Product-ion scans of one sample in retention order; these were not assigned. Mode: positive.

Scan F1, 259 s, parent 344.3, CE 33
Top, 50-100% | 237.2; 328.3; 329.3
High, 20-50% | 223.1; 330.3
Mid, 5-20% | 222.2; 238.3; 299.1; 300.3; 314.2; 327.2
Low, 0-5% | 194.2; 224.1; 313.4

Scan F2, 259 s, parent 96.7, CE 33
Top, 50-100% | 95.9; 96.9

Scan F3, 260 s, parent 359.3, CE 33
Top, 50-100% | 313.3
High, 20-50% | 317.4
Mid, 5-20% | 312.4; 314.3; 316.4
Low, 0-5% | 318.3

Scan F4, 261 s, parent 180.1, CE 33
Top, 50-100% | 132.9; 134.0; 163.1
High, 20-50% | 132.1
Mid, 5-20% | 135.0; 161.0; 162.2
Low, 0-5% | 148.0; 151.1

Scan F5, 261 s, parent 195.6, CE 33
Top, 50-100% | 163.2; 164.0
Mid, 5-20% | 134.0; 135.0; 177.1; 178.0; 181.7
Low, 0-5% | 148.8; 167.2; 179.0

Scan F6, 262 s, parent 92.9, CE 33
Top, 50-100% | 60.9; 92.9
Low, 0-5% | 75.0

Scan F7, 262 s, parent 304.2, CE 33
Top, 50-100% | 286.8
Mid, 5-20% | 177.2; 199.1; 285.3
Low, 0-5% | 135.0

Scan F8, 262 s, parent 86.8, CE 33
Top, 50-100% | 87.0
Low, 0-5% | 68.9

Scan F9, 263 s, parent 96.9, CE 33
Top, 50-100% | 96.9
Low, 0-5% | 55.0

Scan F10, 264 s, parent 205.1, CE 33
Top, 50-100% | 186.1; 187.0
High, 20-50% | 170.0
Mid, 5-20% | 148.9; 169.1; 188.1

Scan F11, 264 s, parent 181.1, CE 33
Top, 50-100% | 133.0; 134.0; 135.0; 163.1
Mid, 5-20% | 131.9; 145.1; 148.9; 162.2
Low, 0-5% | 94.9; 106.9; 139.0; 164.2

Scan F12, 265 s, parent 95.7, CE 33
Top, 50-100% | 95.8
High, 20-50% | 94.9

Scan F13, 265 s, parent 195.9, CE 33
Top, 50-100% | 163.9
High, 20-50% | 162.9
Mid, 5-20% | 177.2; 178.1
Low, 0-5% | 179.0; 181.7

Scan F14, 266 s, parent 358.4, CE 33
Top, 50-100% | 342.3; 343.3
High, 20-50% | 237.1
Mid, 5-20% | 251.2; 314.3; 344.4
Low, 0-5% | 222.2; 238.3; 313.4; 315.4

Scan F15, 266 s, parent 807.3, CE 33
Top, 50-100% | 645.3; 775.4
High, 20-50% | 613.4; 684.5
Mid, 5-20% | 522.4
Low, 0-5% | 652.4

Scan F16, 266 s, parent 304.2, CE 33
Top, 50-100% | 286.8
Mid, 5-20% | 199.1; 285.2

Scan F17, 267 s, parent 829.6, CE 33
Top, 50-100% | 797.4
High, 20-50% | 798.5

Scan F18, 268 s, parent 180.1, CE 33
Top, 50-100% | 133.1; 134.0; 163.1
High, 20-50% | 162.5
Mid, 5-20% | 131.9; 134.9; 161.1
Low, 0-5% | 148.0

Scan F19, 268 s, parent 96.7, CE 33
Top, 50-100% | 95.8; 96.9

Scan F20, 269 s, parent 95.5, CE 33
Top, 50-100% | 95.9
High, 20-50% | 94.9

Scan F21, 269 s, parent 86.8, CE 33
Top, 50-100% | 86.8
Low, 0-5% | 68.9; 69.9

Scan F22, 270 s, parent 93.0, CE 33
Top, 50-100% | 93.1
High, 20-50% | 60.9

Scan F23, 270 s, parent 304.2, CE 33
Top, 50-100% | 286.9
Mid, 5-20% | 199.2; 285.3

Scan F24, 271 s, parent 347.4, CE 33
Top, 50-100% | 330.3
High, 20-50% | 329.5
Mid, 5-20% | 328.7

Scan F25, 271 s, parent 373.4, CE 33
Top, 50-100% | 356.4; 357.4
High, 20-50% | 251.1
Mid, 5-20% | 252.2; 328.4; 358.4

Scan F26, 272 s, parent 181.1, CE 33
Top, 50-100% | 133.1; 134.0
High, 20-50% | 163.0
Mid, 5-20% | 132.2; 135.0; 148.9; 162.1
Low, 0-5% | 164.1

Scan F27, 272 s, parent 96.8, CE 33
Top, 50-100% | 96.8
Low, 0-5% | 55.1; 68.9; 78.0; 94.0

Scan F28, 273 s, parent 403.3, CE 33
Top, 50-100% | 234.0; 357.3; 385.3
High, 20-50% | 190.1; 313.2; 359.3; 386.3
Mid, 5-20% | 208.1; 216.1; 235.2; 339.3; 356.2; 358.2; 384.4

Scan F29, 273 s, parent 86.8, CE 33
Top, 50-100% | 86.9
Low, 0-5% | 69.0

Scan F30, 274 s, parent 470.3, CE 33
Top, 50-100% | 453.4

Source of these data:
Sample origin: Nicotiana tabacum
Method: LC-MS positive ion mode, Thermo LTQ
Material: leaf
Strain: White Burley
Data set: M-CMV infected Nicotiana tabacum
Repository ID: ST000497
